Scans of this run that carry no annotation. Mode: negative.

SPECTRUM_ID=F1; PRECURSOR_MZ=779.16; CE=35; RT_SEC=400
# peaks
	464.48 50
	488.53 44
	510.38 54
	534.64 60
	572.54 56
	574.67 46
	594.61 80
	614.62 44
	634.69 52
	778.84 100
END

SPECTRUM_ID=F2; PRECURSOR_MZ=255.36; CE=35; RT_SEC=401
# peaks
	104.31 28
	130.32 20
	142.28 19
	152.30 42
	154.80 20
	170.32 100
	172.36 19
	194.59 23
	214.34 42
	234.31 20
END

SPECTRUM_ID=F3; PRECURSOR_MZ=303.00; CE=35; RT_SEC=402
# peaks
	154.32 44
	196.34 100
	198.25 23
	200.39 16
	222.34 18
	238.42 17
	242.26 14
	256.49 21
	258.61 31
	282.41 32
END

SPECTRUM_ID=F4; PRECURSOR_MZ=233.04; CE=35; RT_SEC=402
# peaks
	144.35 9
	148.23 15
	152.16 9
	156.24 11
	166.26 18
	186.48 25
	192.35 37
	204.31 28
	212.42 29
	214.22 100
END

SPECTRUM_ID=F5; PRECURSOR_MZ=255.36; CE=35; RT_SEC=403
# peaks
	132.20 26
	148.47 29
	150.25 26
	152.32 57
	170.31 100
	194.32 64
	210.52 33
	214.45 58
	234.35 56
	255.32 52
END

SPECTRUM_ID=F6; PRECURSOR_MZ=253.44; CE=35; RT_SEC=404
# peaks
	121.32 47
	166.60 21
	168.56 30
	190.44 16
	204.60 84
	206.50 53
	208.53 100
	219.39 26
	232.22 42
	253.42 88
END

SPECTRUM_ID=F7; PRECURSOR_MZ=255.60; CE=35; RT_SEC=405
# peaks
	139.58 6
	166.21 6
	167.34 4
	175.27 4
	192.62 4
	195.36 6
	211.43 5
	215.52 6
	228.49 4
	255.34 100
END

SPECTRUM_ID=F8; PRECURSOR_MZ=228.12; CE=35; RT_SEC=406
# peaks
	118.56 100
	138.45 73
	163.39 33
	166.46 73
	167.36 93
	179.15 57
	183.61 97
	187.51 60
	207.38 70
	208.13 97
END

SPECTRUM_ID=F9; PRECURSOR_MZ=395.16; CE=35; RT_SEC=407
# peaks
	226.18 23
	250.38 24
	294.26 20
	306.44 42
	314.51 38
	328.25 18
	334.44 79
	354.47 93
	374.40 100
	376.38 35
END

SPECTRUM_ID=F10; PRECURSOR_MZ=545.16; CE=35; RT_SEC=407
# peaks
	312.44 37
	316.34 39
	338.38 53
	350.40 40
	352.58 37
	360.34 100
	380.41 49
	400.43 82
	484.48 56
	504.55 88
END

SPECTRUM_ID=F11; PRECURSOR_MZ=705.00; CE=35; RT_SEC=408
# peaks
	298.36 71
	500.44 33
	510.81 39
	564.52 44
	584.77 43
	624.53 40
	644.65 38
	658.86 41
	684.72 42
	704.63 100
END

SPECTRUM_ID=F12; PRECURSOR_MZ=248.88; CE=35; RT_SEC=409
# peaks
	124.62 15
	140.33 29
	176.36 28
	184.32 10
	188.97 17
	191.42 10
	204.62 12
	208.32 27
	220.32 20
	228.42 100
END

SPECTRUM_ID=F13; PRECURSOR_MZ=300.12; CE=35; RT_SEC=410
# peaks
	126.29 7
	154.30 22
	155.20 25
	175.56 6
	196.46 48
	197.44 84
	238.63 14
	239.40 100
	253.41 12
	271.68 7
END

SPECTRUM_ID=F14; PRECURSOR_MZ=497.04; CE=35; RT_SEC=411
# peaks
	312.39 57
	314.68 33
	322.61 35
	332.39 92
	352.42 53
	376.41 50
	416.48 57
	436.41 73
	456.44 39
	476.42 100
END

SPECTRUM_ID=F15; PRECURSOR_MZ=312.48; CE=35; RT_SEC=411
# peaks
	138.40 12
	220.43 9
	228.71 8
	244.09 6
	252.35 11
	272.25 25
	292.11 6
	292.55 14
	294.20 8
	312.49 100
END

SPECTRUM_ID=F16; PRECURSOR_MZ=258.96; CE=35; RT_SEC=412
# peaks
	146.41 24
	154.34 84
	156.13 30
	174.30 100
	174.93 35
	192.27 64
	198.41 64
	218.29 86
	238.33 67
	240.30 28
END

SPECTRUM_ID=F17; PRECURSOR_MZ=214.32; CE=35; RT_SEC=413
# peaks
	155.36 100
	156.45 10
	157.43 6
END

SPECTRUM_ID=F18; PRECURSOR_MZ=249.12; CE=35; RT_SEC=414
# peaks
	116.19 23
	132.48 17
	146.40 14
	180.68 61
	182.20 14
	188.44 24
	204.65 16
	208.33 50
	220.66 16
	228.26 100
END

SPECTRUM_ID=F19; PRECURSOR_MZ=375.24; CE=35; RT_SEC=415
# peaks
	202.68 14
	218.43 11
	220.66 18
	268.68 13
	306.39 18
	314.40 64
	326.37 14
	334.40 88
	354.41 100
	356.34 24
END

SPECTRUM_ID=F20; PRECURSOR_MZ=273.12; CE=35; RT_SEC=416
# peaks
	136.68 30
	168.21 28
	170.28 42
	180.35 20
	184.25 24
	188.48 14
	208.43 35
	228.29 32
	232.39 100
	252.35 52
END

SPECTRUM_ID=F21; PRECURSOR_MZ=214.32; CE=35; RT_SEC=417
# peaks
	155.37 100
	156.26 20
END

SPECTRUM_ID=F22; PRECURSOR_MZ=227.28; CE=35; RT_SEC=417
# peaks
	138.47 16
	142.22 100
	156.27 17
	162.28 42
	166.47 11
	178.44 11
	180.46 15
	182.52 27
	198.35 11
	206.45 75
END

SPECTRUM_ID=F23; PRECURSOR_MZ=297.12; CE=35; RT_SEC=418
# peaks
	144.22 17
	182.30 12
	192.53 13
	208.39 14
	210.48 14
	232.33 100
	236.49 14
	256.37 50
	276.38 42
	297.35 36
END

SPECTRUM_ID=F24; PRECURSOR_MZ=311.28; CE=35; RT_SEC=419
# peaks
	204.61 49
	222.39 65
	226.55 26
	266.36 38
	270.39 31
	274.20 63
	275.23 32
	290.32 78
	292.41 40
	311.52 100
END

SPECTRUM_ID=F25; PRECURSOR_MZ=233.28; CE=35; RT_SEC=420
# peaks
	124.41 7
	172.48 10
	186.44 24
	189.38 12
	196.77 3
	204.35 15
	212.31 14
	214.32 100
	215.24 13
	233.62 12
END

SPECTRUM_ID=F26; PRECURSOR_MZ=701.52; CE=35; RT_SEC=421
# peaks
	282.60 42
	302.74 49
	304.61 56
	366.06 48
	436.67 100
	461.44 42
	585.49 57
	601.46 36
	654.95 67
	701.66 47
END

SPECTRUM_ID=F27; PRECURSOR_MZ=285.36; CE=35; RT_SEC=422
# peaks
	140.49 23
	168.71 27
	196.27 30
	204.30 27
	210.57 100
	216.12 33
	222.52 52
	238.44 95
	240.66 40
	264.34 36
END

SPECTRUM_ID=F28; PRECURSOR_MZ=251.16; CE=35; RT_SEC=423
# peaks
	121.29 9
	140.28 8
	178.47 100
	182.43 9
	190.25 11
	206.35 54
	210.39 16
	214.65 11
	222.32 19
	230.39 18
END

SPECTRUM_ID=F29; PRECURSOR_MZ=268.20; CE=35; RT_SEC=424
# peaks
	144.90 50
	163.41 33
	171.39 100
	174.56 31
	178.80 25
	200.63 62
	214.26 25
	223.21 60
	224.46 44
	240.33 90
END

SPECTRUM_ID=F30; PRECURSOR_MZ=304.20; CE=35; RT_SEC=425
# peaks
	154.33 12
	155.21 27
	174.00 4
	196.39 21
	197.33 100
	198.21 8
	239.40 28
	257.59 15
END

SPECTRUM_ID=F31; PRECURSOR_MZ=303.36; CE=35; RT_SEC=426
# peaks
	154.25 70
	196.37 100
	196.84 9
	198.23 12
	202.23 16
	238.40 38
	256.19 22
END

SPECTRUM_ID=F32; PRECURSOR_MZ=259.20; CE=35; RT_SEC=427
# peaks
	154.46 100
	174.40 58
	175.14 38
	190.42 25
	194.28 20
	196.32 25
	198.36 20
	218.24 38
	230.61 19
	238.14 27
END

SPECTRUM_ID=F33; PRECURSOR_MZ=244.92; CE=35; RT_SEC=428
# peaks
	118.32 20
	156.21 29
	174.45 25
	176.16 27
	178.33 15
	180.30 77
	200.67 19
	204.27 44
	216.26 47
	224.35 100
END

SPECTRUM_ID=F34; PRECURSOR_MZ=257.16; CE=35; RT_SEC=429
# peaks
	124.38 7
	132.24 10
	152.30 13
	154.25 100
	196.33 88
	210.26 18
	216.40 17
	228.41 8
	236.34 21
	238.51 23
END

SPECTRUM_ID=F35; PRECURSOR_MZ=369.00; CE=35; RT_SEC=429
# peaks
	130.17 20
	216.34 19
	232.21 22
	244.45 40
	264.29 47
	304.12 21
	308.59 85
	328.34 99
	348.46 100
	350.46 32
END

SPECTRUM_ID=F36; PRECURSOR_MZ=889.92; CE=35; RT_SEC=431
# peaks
	308.30 55
	316.19 45
	324.24 48
	336.55 68
	339.30 50
	515.31 68
	537.47 64
	615.45 52
	659.66 36
	889.82 100
END

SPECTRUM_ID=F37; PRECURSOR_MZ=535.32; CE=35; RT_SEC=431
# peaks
	374.49 4
	390.35 3
	477.75 13
	519.79 100
END

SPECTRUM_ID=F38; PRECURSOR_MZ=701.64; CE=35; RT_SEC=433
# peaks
	282.57 100
	324.54 57
	364.73 49
	395.50 47
	418.80 46
	425.36 45
	436.60 95
	655.11 60
	681.75 60
	701.65 78
END

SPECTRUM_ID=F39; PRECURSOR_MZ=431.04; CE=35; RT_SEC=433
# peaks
	188.28 23
	306.50 68
	324.61 26
	326.42 29
	330.52 47
	350.57 48
	370.38 44
	390.40 100
	410.46 64
	412.34 60
END

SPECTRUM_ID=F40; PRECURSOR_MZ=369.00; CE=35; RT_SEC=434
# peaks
	130.15 34
	216.23 20
	244.27 16
	264.35 40
	284.34 22
	306.72 15
	308.38 51
	328.41 100
	348.39 61
	350.55 16
END

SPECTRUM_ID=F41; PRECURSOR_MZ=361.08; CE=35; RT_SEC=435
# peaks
	256.23 10
	272.24 9
	274.26 9
	280.88 8
	300.40 55
	312.60 10
	314.61 16
	320.38 65
	332.48 8
	340.43 100
END

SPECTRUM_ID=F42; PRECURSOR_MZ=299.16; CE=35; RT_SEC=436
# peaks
	154.23 29
	196.36 97
	197.34 6
	204.49 5
	210.63 6
	214.26 5
	233.97 5
	238.40 100
	258.59 6
	278.37 9
END

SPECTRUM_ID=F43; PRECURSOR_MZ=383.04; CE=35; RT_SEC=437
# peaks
	210.31 21
	238.39 33
	258.38 33
	278.31 27
	298.44 21
	302.37 48
	322.50 100
	334.32 24
	342.47 70
	362.45 82
END

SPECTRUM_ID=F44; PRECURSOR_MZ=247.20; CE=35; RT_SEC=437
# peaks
	166.77 9
	170.09 7
	176.70 6
	178.55 16
	186.36 9
	198.64 38
	200.55 100
	206.43 29
	226.28 43
	227.14 8
END

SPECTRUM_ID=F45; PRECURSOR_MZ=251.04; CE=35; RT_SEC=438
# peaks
	146.37 20
	166.26 15
	178.44 72
	182.33 39
	183.16 15
	186.28 28
	206.47 19
	210.42 86
	222.47 17
	230.41 100
END

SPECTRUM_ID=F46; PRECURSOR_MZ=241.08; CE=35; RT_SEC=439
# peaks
	116.32 44
	130.19 71
	132.46 94
	136.43 84
	160.43 57
	178.52 17
	180.21 26
	196.22 22
	200.27 31
	220.30 100
END

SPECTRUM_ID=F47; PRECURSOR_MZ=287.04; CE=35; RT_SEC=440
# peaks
	112.34 24
	116.25 17
	130.21 21
	132.45 63
	182.35 25
	226.34 21
	232.28 100
	240.57 21
	246.29 16
	266.48 31
END

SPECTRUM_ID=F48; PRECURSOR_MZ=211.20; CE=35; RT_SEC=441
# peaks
	116.40 21
	130.56 17
	136.19 41
	146.37 100
	150.35 18
	166.65 72
	170.30 61
	174.22 27
	190.49 59
	211.28 15
END

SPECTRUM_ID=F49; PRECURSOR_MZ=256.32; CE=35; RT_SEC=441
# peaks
	122.26 10
	154.36 13
	171.26 10
	196.42 20
	208.34 8
	210.62 32
	212.52 16
	216.59 22
	236.31 60
	256.44 100
END

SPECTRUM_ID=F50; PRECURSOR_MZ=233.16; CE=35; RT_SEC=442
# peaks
	116.39 7
	120.39 27
	170.64 31
	172.62 15
	186.50 55
	212.14 16
	212.55 14
	214.27 100
	215.35 9
	233.28 9
END

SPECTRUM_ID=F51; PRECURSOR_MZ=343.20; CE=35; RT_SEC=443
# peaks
	180.46 7
	214.31 16
	240.56 17
	242.32 8
	282.43 30
	298.46 11
	302.43 72
	303.19 12
	322.32 100
	324.22 13
END

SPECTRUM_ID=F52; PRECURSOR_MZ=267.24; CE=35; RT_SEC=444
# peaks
	154.55 33
	162.26 33
	182.37 31
	198.35 30
	202.46 22
	206.37 58
	216.37 41
	222.54 22
	226.32 68
	246.50 100
END

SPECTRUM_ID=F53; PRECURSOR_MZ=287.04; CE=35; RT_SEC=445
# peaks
	112.29 10
	116.38 18
	132.39 100
	162.50 10
	182.42 22
	216.48 10
	232.27 57
	240.52 10
	246.45 21
	266.62 28
END

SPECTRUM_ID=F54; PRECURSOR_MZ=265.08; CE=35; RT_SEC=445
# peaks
	109.31 27
	110.37 18
	122.52 15
	136.51 12
	162.41 13
	204.51 13
	216.40 48
	224.22 14
	244.43 100
	265.38 26
END

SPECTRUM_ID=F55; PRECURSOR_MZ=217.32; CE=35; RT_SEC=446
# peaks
	132.29 11
	152.40 48
	155.28 28
	156.26 34
	166.24 11
	171.52 100
	172.27 18
	176.31 15
	188.47 19
	196.44 21
END

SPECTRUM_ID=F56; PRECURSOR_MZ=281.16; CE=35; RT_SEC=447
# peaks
	176.38 18
	192.29 14
	200.50 14
	216.36 30
	220.34 32
	220.75 15
	232.26 36
	234.29 23
	240.27 59
	260.32 100
END

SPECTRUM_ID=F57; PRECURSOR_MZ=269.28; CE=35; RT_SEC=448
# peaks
	136.30 26
	164.36 24
	188.25 16
	204.38 19
	208.57 28
	220.46 12
	224.54 18
	228.39 48
	240.28 15
	248.35 100
END

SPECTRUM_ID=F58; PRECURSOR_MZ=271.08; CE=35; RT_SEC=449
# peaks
	136.07 29
	166.45 29
	178.71 49
	186.36 75
	204.43 33
	206.37 25
	210.27 48
	224.41 53
	230.62 68
	250.46 100
END

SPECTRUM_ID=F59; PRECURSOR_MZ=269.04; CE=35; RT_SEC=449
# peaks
	144.26 33
	146.04 8
	164.35 40
	182.36 14
	184.49 17
	188.50 9
	208.35 14
	224.38 40
	228.33 78
	248.36 100
END

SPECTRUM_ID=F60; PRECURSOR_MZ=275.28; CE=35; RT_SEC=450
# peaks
	132.36 29
	170.32 44
	186.38 30
	190.73 23
	194.29 23
	206.15 70
	230.50 51
	232.32 33
	234.23 86
	254.42 100
END

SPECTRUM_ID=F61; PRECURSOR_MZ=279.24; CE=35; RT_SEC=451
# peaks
	164.70 26
	170.62 41
	174.72 49
	194.35 36
	198.36 34
	214.34 54
	218.43 26
	232.31 100
	238.51 39
	258.20 72
END

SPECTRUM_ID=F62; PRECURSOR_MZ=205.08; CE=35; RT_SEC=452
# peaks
	116.29 73
	120.36 70
	140.73 15
	156.39 11
	157.01 6
	160.29 9
	164.43 100
	176.42 42
	184.34 44
	205.44 14
END

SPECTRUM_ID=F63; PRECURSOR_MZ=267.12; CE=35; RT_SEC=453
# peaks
	116.28 44
	130.51 38
	154.43 55
	178.36 41
	182.31 59
	198.48 59
	206.34 67
	216.36 78
	226.41 94
	246.39 100
END

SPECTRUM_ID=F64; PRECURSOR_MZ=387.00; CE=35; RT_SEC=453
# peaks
	213.67 51
	238.41 100
	280.65 56
	282.28 44
	298.36 45
	306.30 75
	326.47 59
	340.55 53
	346.39 74
	366.42 80
END

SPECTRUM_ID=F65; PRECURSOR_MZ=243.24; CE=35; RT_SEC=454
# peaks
	154.65 37
	170.49 100
	174.10 53
	175.03 46
	180.75 56
	194.98 67
	198.50 70
	202.29 72
	214.39 42
	222.42 93
END

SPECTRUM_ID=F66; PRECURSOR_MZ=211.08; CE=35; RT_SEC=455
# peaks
	122.29 53
	136.36 13
	140.30 10
	146.32 61
	154.42 31
	155.78 28
	166.25 35
	170.37 68
	182.46 52
	190.43 100
END

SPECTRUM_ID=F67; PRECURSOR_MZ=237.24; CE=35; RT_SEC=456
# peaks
	132.32 26
	152.37 21
	153.01 18
	156.38 14
	172.31 23
	176.28 15
	196.38 15
	200.82 17
	216.36 100
	237.46 16
END

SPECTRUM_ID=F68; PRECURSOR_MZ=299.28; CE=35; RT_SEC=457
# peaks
	124.31 6
	154.56 15
	174.72 7
	194.43 15
	196.39 95
	210.42 9
	238.40 100
	252.65 12
	278.29 17
	299.40 11
END

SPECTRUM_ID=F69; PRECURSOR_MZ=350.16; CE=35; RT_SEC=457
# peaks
	112.29 100
	132.37 9
	156.36 16
	176.41 33
	186.12 9
	227.28 19
	290.12 26
	307.45 6
	309.56 15
	329.38 31
END

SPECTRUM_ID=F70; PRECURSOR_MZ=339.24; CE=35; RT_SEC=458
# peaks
	162.49 100
	182.41 35
	196.44 23
	214.38 26
	254.44 31
	278.55 65
	298.14 91
	298.57 17
	318.45 97
	319.02 26
END

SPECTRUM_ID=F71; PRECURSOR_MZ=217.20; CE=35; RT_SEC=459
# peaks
	112.33 36
	128.28 33
	148.27 52
	152.34 74
	156.32 84
	156.81 22
	170.42 30
	172.82 26
	196.28 100
	198.39 27
END

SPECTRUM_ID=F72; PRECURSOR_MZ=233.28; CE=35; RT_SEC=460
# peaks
	124.32 18
	164.40 9
	166.37 13
	172.31 27
	183.98 9
	186.21 14
	186.71 14
	212.17 15
	214.19 100
	215.01 23
END

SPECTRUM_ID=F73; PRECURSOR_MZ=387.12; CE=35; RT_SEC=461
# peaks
	222.27 35
	238.42 100
	242.34 28
	280.49 90
	282.39 40
	306.47 31
	326.36 43
	340.48 36
	346.37 73
	366.41 91
END

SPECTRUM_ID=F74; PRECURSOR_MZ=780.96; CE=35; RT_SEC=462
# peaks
	320.61 40
	398.48 50
	490.61 39
	496.58 36
	534.38 57
	576.61 33
	680.63 38
	720.70 38
	740.69 43
	780.66 100
END

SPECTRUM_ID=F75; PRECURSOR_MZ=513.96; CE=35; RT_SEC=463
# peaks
	216.29 57
	236.25 100
	256.31 22
	329.44 33
	367.67 31
	369.37 46
	413.36 29
	433.54 22
	453.37 36
	493.55 36
END

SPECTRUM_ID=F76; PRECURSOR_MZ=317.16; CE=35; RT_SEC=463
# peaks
	164.40 36
	184.45 30
	192.46 30
	210.47 36
	212.33 32
	232.32 100
	252.28 27
	256.42 92
	276.42 43
	296.29 51
END

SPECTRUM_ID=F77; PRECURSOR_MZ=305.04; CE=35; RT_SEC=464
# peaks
	154.16 31
	180.42 28
	196.49 35
	198.44 41
	220.41 66
	240.28 35
	244.45 95
	256.52 25
	264.41 100
	284.35 51
END

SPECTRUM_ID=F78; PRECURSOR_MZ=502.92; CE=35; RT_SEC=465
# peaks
	318.39 11
	338.37 20
	358.47 11
	378.40 14
	382.52 10
	422.42 18
	442.46 25
	462.52 14
	482.43 15
	502.59 100
END

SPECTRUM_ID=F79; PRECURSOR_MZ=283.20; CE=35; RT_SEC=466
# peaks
	178.30 33
	194.30 38
	198.46 63
	214.34 46
	216.43 67
	222.33 68
	242.27 96
	254.30 34
	262.46 100
	264.69 38
END

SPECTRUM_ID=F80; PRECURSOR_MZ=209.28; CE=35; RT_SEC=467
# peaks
	104.39 29
	140.62 24
	144.36 100
	148.44 47
	164.41 34
	168.29 52
	180.42 40
	181.02 27
	188.33 32
	188.82 27
END

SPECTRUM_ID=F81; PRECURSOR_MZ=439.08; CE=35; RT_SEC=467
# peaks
	298.50 25
	312.44 26
	314.44 39
	330.59 32
	338.42 32
	350.48 27
	358.40 66
	378.37 92
	398.40 72
	418.51 100
END

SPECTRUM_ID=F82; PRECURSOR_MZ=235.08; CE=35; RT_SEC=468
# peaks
	126.36 13
	130.18 19
	150.38 39
	166.33 35
	170.34 34
	190.34 15
	194.33 49
	206.61 15
	214.42 100
	216.25 13
END

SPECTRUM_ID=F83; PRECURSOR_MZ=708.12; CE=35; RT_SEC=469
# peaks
	368.31 100
	376.56 67
	417.48 78
	477.39 74
	479.40 67
	607.52 74
	627.48 89
	687.78 67
	689.76 78
	707.86 63
END

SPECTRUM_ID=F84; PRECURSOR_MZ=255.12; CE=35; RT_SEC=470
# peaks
	194.82 100
END

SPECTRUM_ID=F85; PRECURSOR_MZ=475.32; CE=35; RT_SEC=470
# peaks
	213.54 67
	330.40 100
	332.45 46
	350.43 45
	370.35 64
	374.53 87
	394.33 45
	414.43 46
	434.38 82
	454.35 84
END

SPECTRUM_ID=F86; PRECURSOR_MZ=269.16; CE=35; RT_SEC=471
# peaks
	144.33 22
	164.36 75
	198.35 18
	204.49 32
	208.60 26
	222.29 28
	228.43 100
	240.52 33
	248.39 90
	250.77 17
END

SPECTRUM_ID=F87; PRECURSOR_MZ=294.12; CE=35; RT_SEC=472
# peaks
	169.47 20
	178.38 21
	189.61 25
	191.11 25
	192.51 51
	193.55 100
	221.47 60
	236.46 61
	249.38 34
	273.49 39
END

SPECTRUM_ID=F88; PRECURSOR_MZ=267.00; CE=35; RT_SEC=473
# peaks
	154.46 61
	171.00 27
	176.46 23
	182.45 56
	198.39 23
	206.17 51
	216.12 27
	222.41 53
	226.44 100
	246.41 72
END

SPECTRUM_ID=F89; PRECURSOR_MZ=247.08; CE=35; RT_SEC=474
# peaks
	142.38 15
	162.40 27
	178.48 38
	180.22 17
	198.33 18
	199.45 20
	200.49 100
	206.30 40
	226.50 28
	247.29 20
END

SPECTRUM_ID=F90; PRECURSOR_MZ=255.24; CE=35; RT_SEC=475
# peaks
	142.23 46
	166.33 39
	170.25 100
	190.68 23
	194.30 49
	214.47 44
	234.29 20
	235.68 20
	236.39 24
	255.62 65
END

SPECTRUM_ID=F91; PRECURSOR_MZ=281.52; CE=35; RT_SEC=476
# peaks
	261.24 2
	281.62 100
END

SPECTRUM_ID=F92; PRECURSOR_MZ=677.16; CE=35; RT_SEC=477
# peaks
	320.28 12
	376.46 24
	428.35 17
	452.52 22
	470.76 21
	472.45 11
	596.52 15
	616.54 15
	656.66 13
	677.08 100
END

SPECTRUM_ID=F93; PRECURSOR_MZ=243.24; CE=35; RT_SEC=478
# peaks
	116.17 21
	128.26 28
	170.62 17
	180.43 33
	182.25 55
	197.27 17
	198.36 33
	202.46 43
	222.33 100
	243.49 19
END

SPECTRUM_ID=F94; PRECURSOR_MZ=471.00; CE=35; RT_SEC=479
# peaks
	302.47 28
	306.47 49
	320.15 31
	322.48 37
	326.43 48
	366.36 42
	390.37 39
	410.40 35
	430.41 74
	450.41 100
END

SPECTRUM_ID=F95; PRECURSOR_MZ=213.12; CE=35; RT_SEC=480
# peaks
	144.25 4
	152.21 7
	164.37 12
	166.57 4
	168.48 15
	172.48 15
	192.37 49
	194.68 16
	197.32 100
	198.26 14
END

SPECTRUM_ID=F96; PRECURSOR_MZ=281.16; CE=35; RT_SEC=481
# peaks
	176.36 25
	192.45 9
	196.27 9
	200.41 46
	212.56 13
	216.25 53
	220.47 33
	232.24 61
	240.46 60
	260.30 100
END

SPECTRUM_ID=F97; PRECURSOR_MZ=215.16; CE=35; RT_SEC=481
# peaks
	154.33 45
	155.50 39
	156.36 100
	157.20 17
	158.54 9
	170.52 8
END

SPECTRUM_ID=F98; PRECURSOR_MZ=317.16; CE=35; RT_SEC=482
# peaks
	148.35 26
	192.39 61
	212.52 32
	232.31 83
	248.15 41
	252.55 38
	256.56 39
	274.28 29
	276.40 100
	296.56 66
END

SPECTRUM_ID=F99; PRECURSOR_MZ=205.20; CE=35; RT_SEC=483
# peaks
	116.37 23
	120.34 90
	136.26 18
	140.15 41
	160.44 20
	164.38 100
	165.06 24
	184.32 33
	184.77 23
	205.53 21
END

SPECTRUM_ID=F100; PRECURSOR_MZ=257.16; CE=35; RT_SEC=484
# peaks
	154.29 100
	170.43 5
	194.37 5
	196.42 63
	197.12 5
	210.40 8
	216.41 9
	236.38 9
	238.45 8
	239.00 6
END

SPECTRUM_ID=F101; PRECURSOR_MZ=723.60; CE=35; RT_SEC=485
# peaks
	282.66 100
	283.52 12
	284.57 7
	456.77 10
	723.23 89
END

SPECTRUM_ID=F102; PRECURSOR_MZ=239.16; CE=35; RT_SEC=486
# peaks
	134.18 30
	142.21 17
	154.36 94
	174.37 24
	178.33 19
	190.62 30
	194.47 100
	196.41 56
	198.29 70
	218.49 79
END

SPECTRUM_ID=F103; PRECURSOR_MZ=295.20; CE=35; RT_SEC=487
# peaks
	170.25 24
	190.36 17
	206.43 30
	210.48 40
	214.29 23
	230.45 44
	234.26 42
	250.36 19
	254.38 100
	274.34 55
END

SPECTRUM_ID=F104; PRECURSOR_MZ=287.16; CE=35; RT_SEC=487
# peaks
	116.28 16
	132.38 100
	156.34 16
	182.38 20
	202.55 13
	222.67 14
	226.39 20
	232.32 28
	246.30 11
	266.50 44
END

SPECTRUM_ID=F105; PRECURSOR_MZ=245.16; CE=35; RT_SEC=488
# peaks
	136.47 21
	154.29 16
	180.36 100
	184.41 49
	196.53 22
	198.59 51
	204.47 71
	216.39 41
	224.36 77
	226.21 23
END

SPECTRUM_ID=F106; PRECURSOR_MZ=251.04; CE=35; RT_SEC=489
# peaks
	164.21 26
	166.42 38
	178.50 37
	182.36 28
	186.46 30
	190.29 37
	206.25 32
	210.38 55
	222.60 45
	230.30 100
END

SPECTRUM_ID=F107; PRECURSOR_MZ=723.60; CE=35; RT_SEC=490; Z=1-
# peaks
	282.65 100
	283.66 9
END

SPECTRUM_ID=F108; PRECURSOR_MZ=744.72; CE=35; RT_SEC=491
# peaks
	336.12 15
	404.51 36
	408.48 16
	420.48 15
	456.55 35
	518.61 30
	560.53 35
	636.84 30
	724.58 41
	744.48 100
END

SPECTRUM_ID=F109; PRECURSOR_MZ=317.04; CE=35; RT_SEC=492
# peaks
	164.29 46
	192.40 66
	212.53 41
	214.34 31
	232.43 69
	256.36 51
	257.11 33
	274.47 44
	276.40 100
	296.41 42
END

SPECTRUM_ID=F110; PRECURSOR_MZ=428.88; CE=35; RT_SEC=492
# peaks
	302.26 32
	304.53 37
	308.43 56
	328.57 91
	340.53 34
	348.48 56
	364.20 32
	368.50 66
	388.47 100
	408.48 72
END

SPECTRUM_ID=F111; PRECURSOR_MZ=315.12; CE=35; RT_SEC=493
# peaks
	186.38 26
	190.48 30
	210.34 53
	212.26 23
	226.60 27
	230.29 27
	254.13 32
	268.43 41
	274.38 61
	294.37 100
END

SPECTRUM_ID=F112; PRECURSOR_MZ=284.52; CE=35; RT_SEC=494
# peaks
	160.43 16
	180.40 40
	182.33 21
	204.47 17
	216.37 28
	220.42 18
	244.32 64
	264.36 64
	266.57 14
	284.34 100
END

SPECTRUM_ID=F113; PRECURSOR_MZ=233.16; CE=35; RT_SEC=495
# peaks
	134.40 16
	156.44 12
	172.20 7
	186.52 23
	188.20 9
	204.35 18
	212.42 74
	214.32 100
	215.18 8
	233.55 32
END

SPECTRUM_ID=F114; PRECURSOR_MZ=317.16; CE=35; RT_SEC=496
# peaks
	168.39 66
	192.77 29
	204.48 34
	212.21 37
	214.28 33
	232.52 78
	256.41 56
	274.42 29
	276.39 100
	296.27 62
END

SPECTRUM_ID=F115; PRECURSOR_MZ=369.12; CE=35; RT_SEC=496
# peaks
	130.30 19
	216.35 28
	244.52 45
	264.52 19
	288.41 21
	300.47 24
	304.54 16
	308.28 34
	328.36 100
	348.53 87
END

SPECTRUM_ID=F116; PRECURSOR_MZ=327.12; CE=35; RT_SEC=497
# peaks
	202.46 27
	222.35 15
	242.24 85
	246.56 22
	266.32 45
	278.48 16
	280.51 100
	286.38 26
	306.42 96
	308.46 18
END

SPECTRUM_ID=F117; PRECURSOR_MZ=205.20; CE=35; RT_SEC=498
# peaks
	110.23 27
	116.44 70
	120.33 76
	144.36 27
	148.64 38
	154.45 19
	158.09 16
	164.31 100
	165.00 27
	184.36 100
END

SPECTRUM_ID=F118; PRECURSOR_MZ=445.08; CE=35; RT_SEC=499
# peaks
	300.47 78
	304.65 37
	316.45 34
	324.35 39
	344.41 38
	360.49 42
	364.44 41
	384.54 100
	404.42 98
	424.46 69
END

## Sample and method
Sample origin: Mus musculus
MS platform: ABI Sciex 5500 QTrap
Method: EMS with IDA, negative mode, C18
Material: embryonic eye lens
Genotype: wild type
Time: embryonic day 18.5
This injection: chromatography: Reversed phase; Thermo Accucore C18 (100 x 4.6mm, 2um)
Title: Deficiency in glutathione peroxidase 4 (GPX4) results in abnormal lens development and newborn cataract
